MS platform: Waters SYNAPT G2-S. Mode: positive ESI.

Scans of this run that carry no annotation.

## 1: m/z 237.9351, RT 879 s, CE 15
[132.905,100%];[133.904,7%];[133.913,29%];[149.908,25%];[150.915,16%];[151.923,27%]
[167.921,11%];[168.922,11%];[177.920,7%];[217.136,11%]

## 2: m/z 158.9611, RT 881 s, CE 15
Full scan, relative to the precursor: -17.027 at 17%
[117.070,100%]

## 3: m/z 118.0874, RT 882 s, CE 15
[103.056,100%];[118.084,68%]

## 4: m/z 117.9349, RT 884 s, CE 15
[102.548,100%];[104.622,82%];[106.163,41%];[108.036,35%];[108.864,41%]

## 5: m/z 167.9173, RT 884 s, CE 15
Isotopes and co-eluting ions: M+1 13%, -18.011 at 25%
[109.077,76%];[133.014,60%];[144.897,96%];[151.432,100%]

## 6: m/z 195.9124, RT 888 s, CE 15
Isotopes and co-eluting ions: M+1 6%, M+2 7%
[107.048,22%];[118.921,33%];[124.903,22%];[138.955,36%];[139.171,23%];[150.834,100%]
[167.168,33%];[183.057,43%];[183.936,46%];[186.106,62%]

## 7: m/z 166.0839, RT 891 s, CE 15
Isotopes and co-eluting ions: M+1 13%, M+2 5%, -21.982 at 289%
[118.920,100%]

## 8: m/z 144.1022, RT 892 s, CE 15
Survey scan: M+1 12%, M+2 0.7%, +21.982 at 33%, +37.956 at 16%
[101.877,33%];[106.009,48%];[117.937,26%];[144.104,100%]

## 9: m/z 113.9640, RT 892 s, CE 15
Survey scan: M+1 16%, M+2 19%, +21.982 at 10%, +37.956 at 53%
[106.180,100%]

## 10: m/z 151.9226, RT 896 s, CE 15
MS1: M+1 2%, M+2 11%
[99.994,62%];[101.900,41%];[111.864,100%];[133.069,44%]

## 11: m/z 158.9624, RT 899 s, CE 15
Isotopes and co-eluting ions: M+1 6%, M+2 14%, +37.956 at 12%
[117.933,100%];[117.958,26%]

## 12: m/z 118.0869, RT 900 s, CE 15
[103.512,82%];[106.731,100%];[108.479,35%];[116.380,47%]

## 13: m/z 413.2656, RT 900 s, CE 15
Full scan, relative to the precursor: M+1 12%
[198.828,100%];[249.839,60%];[270.754,49%];[275.834,49%];[301.136,82%];[311.837,74%]
[316.274,49%];[322.862,58%];[329.729,58%];[339.830,49%]
